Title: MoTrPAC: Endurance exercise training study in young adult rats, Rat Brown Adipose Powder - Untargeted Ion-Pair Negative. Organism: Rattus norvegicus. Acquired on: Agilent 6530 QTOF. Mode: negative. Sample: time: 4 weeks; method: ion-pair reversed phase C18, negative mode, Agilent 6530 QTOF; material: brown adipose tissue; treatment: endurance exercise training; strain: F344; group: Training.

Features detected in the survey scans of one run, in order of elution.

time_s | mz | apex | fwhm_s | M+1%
922 | 1067.648 | 2.4e3 | 5 | 85
923 | 684.298 | 6.6e3 | 5 | -
923 | 572.318 | 6.3e3 | 6 | 30
923 | 704.299 | 2.3e3 | 5 | -
924 | 1058.605 | 1.0e4 | 6 | 56
924 | 321.211 | 8.9e3 | 5 | -
924 | 1143.582 | 5.5e3 | 6 | 59
924 | 1064.556 | 3.7e3 | 4 | 66
924 | 1149.533 | 2.4e3 | 4 | 59
925 | 1084.620 | 1.0e4 | 5 | 57
925 | 818.205 | 1.0e4 | 7 | 29
925 | 979.578 | 6.2e3 | 4 | 66
925 | 541.291 | 5.4e3 | 6 | 32
925 | 645.276 | 2.9e3 | 4 | -
925 | 622.375 | 2.7e3 | 6 | 39
925 | 363.222 | 2.5e3 | 5 | -
925 | 1075.694 | 2.2e3 | 5 | 77
926 | 1104.685 | 1.2e4 | 5 | 66
926 | 1030.353 | 1.0e4 | 10 | 47
926 | 662.367 | 7.4e3 | 6 | 32
926 | 665.340 | 7.0e3 | 6 | 34
926 | 903.183 | 5.9e3 | 7 | 33
926 | 1169.597 | 5.9e3 | 6 | 49
926 | 1163.647 | 5.6e3 | 7 | 65
926 | 1189.663 | 5.1e3 | 5 | 63
926 | 988.159 | 4.2e3 | 7 | 33
926 | 1052.337 | 2.8e3 | 10 | 51
927 | 753.292 | 1.3e4 | 7 | 35
927 | 923.247 | 1.1e4 | 6 | 30
927 | 338.196 | 1.1e4 | 6 | -
927 | 729.388 | 6.3e3 | 5 | 37
927 | 774.566 | 6.3e3 | 4 | 43
927 | 435.252 | 5.4e3 | 5 | -
927 | 748.550 | 3.4e3 | 5 | 37
927 | 506.327 | 3.0e3 | 6 | -
927 | 566.347 | 2.9e3 | 5 | -
927 | 613.288 | 2.9e3 | 5 | -
927 | 498.248 | 2.8e3 | 7 | 44
927 | 1073.137 | 2.8e3 | 7 | -
927 | 417.222 | 2.4e3 | 5 | -
927 | 507.442 | 2.2e3 | 5 | -
928 | 335.221 | 1.2e4 | 6 | 20
928 | 395.248 | 7.3e3 | 5 | 36
928 | 1008.225 | 7.3e3 | 6 | 28
928 | 401.899 | 6.1e3 | 6 | -
928 | 571.854 | 5.4e3 | 6 | -
928 | 1093.202 | 5.4e3 | 5 | 29
928 | 633.352 | 4.3e3 | 5 | 38
928 | 1178.179 | 3.7e3 | 5 | 36
928 | 826.786 | 3.7e3 | 7 | -
928 | 543.450 | 3.3e3 | 4 | -
928 | 996.740 | 2.5e3 | 5 | -
928 | 457.401 | 2.2e3 | 6 | 40
929 | 848.581 | 6.7e3 | 5 | 63
929 | 822.569 | 5.8e3 | 3 | -
929 | 511.305 | 5.4e3 | 5 | -
929 | 486.877 | 5.3e3 | 7 | -
929 | 656.832 | 4.9e3 | 5 | -
929 | 741.809 | 4.8e3 | 5 | -
929 | 655.472 | 4.7e3 | 4 | -
929 | 821.435 | 4.0e3 | 6 | 55
929 | 494.214 | 3.8e3 | 4 | -
929 | 677.454 | 3.5e3 | 4 | -
929 | 911.765 | 3.0e3 | 5 | -
929 | 603.437 | 2.7e3 | 4 | 45
929 | 315.233 | 2.2e3 | 3 | -
931 | 1094.652 | 9.7e3 | 6 | 58
931 | 1120.667 | 8.5e3 | 5 | 72
931 | 413.291 | 8.1e3 | 5 | 30
931 | 439.274 | 7.7e3 | 5 | -
931 | 1179.629 | 3.9e3 | 6 | 56
931 | 949.539 | 3.2e3 | 4 | -
931 | 444.308 | 2.5e3 | 4 | -
932 | 766.301 | 6.5e3 | 5 | 32
933 | 241.218 | 7.6e3 | 5 | -
933 | 1058.594 | 5.8e3 | 5 | -
933 | 483.300 | 5.7e3 | 6 | -
933 | 763.326 | 4.7e3 | 6 | -
933 | 518.288 | 3.2e3 | 5 | -
933 | 1078.656 | 2.4e3 | 5 | -
933 | 508.313 | 2.3e3 | 5 | 31
934 | 1024.209 | 1.3e4 | 8 | 33
934 | 925.544 | 9.0e3 | 3 | 47
934 | 1109.186 | 8.3e3 | 8 | 34
934 | 527.327 | 4.9e3 | 5 | -
934 | 743.447 | 3.4e3 | 7 | 45
934 | 576.362 | 2.3e3 | 6 | -
935 | 606.240 | 7.1e3 | 5 | 25
935 | 1194.165 | 6.8e3 | 5 | 31
935 | 798.567 | 5.3e3 | 5 | 63
935 | 691.216 | 4.9e3 | 6 | 31
935 | 782.570 | 4.2e3 | 5 | 57
935 | 824.585 | 3.8e3 | 7 | 57
935 | 714.434 | 3.8e3 | 5 | -
935 | 615.381 | 3.1e3 | 5 | -
936 | 623.417 | 1.3e4 | 7 | 42
936 | 470.215 | 8.3e3 | 5 | 30
936 | 538.352 | 7.7e3 | 7 | 50
936 | 467.240 | 7.6e3 | 5 | -
936 | 485.146 | 6.3e3 | 5 | -
936 | 776.195 | 3.9e3 | 6 | -
936 | 504.309 | 3.4e3 | 9 | -
936 | 487.142 | 3.3e3 | 4 | -
936 | 711.285 | 3.0e3 | 5 | -
936 | 861.172 | 2.8e3 | 6 | -
936 | 796.260 | 2.7e3 | 6 | -
936 | 946.149 | 2.3e3 | 5 | -
936 | 626.304 | 2.3e3 | 7 | -
937 | 631.260 | 8.5e3 | 6 | -
937 | 466.295 | 7.1e3 | 7 | 32
937 | 609.351 | 6.5e3 | 6 | 30
937 | 737.488 | 5.7e3 | 5 | 52
937 | 594.342 | 5.3e3 | 5 | -
937 | 358.297 | 3.9e3 | 4 | -
937 | 464.291 | 3.5e3 | 4 | -
937 | 625.336 | 3.2e3 | 5 | -
937 | 708.397 | 2.9e3 | 5 | 40
937 | 812.584 | 2.9e3 | 7 | -
937 | 606.379 | 2.8e3 | 6 | -
938 | 475.247 | 6.6e3 | 5 | -
938 | 716.239 | 6.2e3 | 6 | -
938 | 801.215 | 4.7e3 | 6 | -
938 | 886.193 | 3.5e3 | 5 | -
938 | 546.285 | 3.4e3 | 7 | -
938 | 520.314 | 3.4e3 | 4 | -
938 | 650.370 | 2.9e3 | 9 | 29
938 | 645.203 | 2.7e3 | 5 | -
938 | 971.172 | 2.6e3 | 5 | -
938 | 560.224 | 2.5e3 | 5 | -
938 | 1056.148 | 2.3e3 | 5 | -
939 | 656.315 | 7.7e3 | 5 | 33
939 | 605.456 | 7.5e3 | 4 | 36
939 | 826.270 | 6.1e3 | 6 | 35
939 | 596.281 | 4.5e3 | 6 | -
939 | 741.293 | 4.4e3 | 7 | 28
939 | 996.224 | 3.2e3 | 8 | 34
940 | 241.217 | 1.1e4 | 6 | 19
940 | 632.256 | 9.0e3 | 6 | 33
940 | 717.233 | 8.8e3 | 7 | 34
940 | 788.582 | 7.4e3 | 5 | 46
940 | 802.211 | 7.4e3 | 6 | 29
940 | 887.188 | 5.7e3 | 6 | 30
940 | 972.166 | 5.3e3 | 6 | 28
940 | 911.248 | 4.1e3 | 6 | 32
940 | 774.565 | 4.0e3 | 6 | 47
940 | 1057.143 | 3.5e3 | 7 | -
940 | 1081.203 | 2.7e3 | 7 | 41
940 | 458.170 | 2.7e3 | 6 | -
940 | 897.232 | 2.6e3 | 12 | -
940 | 1142.123 | 2.6e3 | 7 | -
940 | 681.262 | 2.6e3 | 5 | -
941 | 446.214 | 1.2e4 | 6 | 27
941 | 663.458 | 9.6e3 | 4 | 46
941 | 443.240 | 9.0e3 | 6 | 26
941 | 461.145 | 8.5e3 | 6 | 24
941 | 449.189 | 6.5e3 | 6 | 28
941 | 666.432 | 6.3e3 | 5 | 45
941 | 883.675 | 5.6e3 | 4 | 66
941 | 680.297 | 5.3e3 | 5 | 46
941 | 765.274 | 2.8e3 | 5 | -
941 | 531.192 | 2.6e3 | 5 | -
941 | 525.242 | 2.4e3 | 4 | -
941 | 528.218 | 2.3e3 | 6 | -
942 | 826.787 | 9.9e3 | 21 | -
942 | 316.921 | 5.7e3 | 23 | -
942 | 384.236 | 4.4e3 | 6 | -
942 | 609.528 | 3.9e3 | 7 | 60
942 | 567.343 | 3.0e3 | 7 | -
943 | 741.809 | 1.1e4 | 21 | -
943 | 416.284 | 4.2e3 | 5 | -
943 | 438.299 | 3.0e3 | 5 | -
944 | 486.876 | 1.1e4 | 22 | -
944 | 231.944 | 4.6e3 | 24 | -
944 | 631.472 | 4.4e3 | 4 | -
944 | 491.314 | 3.6e3 | 18 | -
944 | 626.347 | 3.1e3 | 5 | 56
944 | 1038.020 | 2.7e3 | 9 | 29
944 | 953.041 | 2.3e3 | 19 | -
945 | 543.341 | 1.2e4 | 6 | 40
945 | 735.242 | 3.2e3 | 6 | -
945 | 487.330 | 2.9e3 | 9 | 39
945 | 802.595 | 2.8e3 | 6 | 41
945 | 868.064 | 2.7e3 | 12 | -
946 | 411.252 | 1.0e4 | 5 | 34
946 | 565.287 | 6.7e3 | 6 | 34
946 | 650.265 | 5.1e3 | 6 | 22
946 | 384.312 | 4.6e3 | 5 | 34
946 | 387.287 | 3.4e3 | 5 | -
946 | 706.312 | 2.6e3 | 6 | 50
946 | 496.229 | 2.5e3 | 4 | -
947 | 852.611 | 6.9e3 | 5 | 54
947 | 1193.693 | 6.6e3 | 5 | 48
947 | 805.440 | 5.1e3 | 6 | 60
947 | 540.367 | 4.3e3 | 7 | 43
947 | 409.267 | 2.9e3 | 5 | -
947 | 1003.671 | 2.4e3 | 4 | -
947 | 834.532 | 2.3e3 | 7 | -
948 | 1095.216 | 1.1e4 | 7 | 38
948 | 1108.715 | 9.6e3 | 5 | 59
948 | 1180.194 | 7.8e3 | 9 | 38
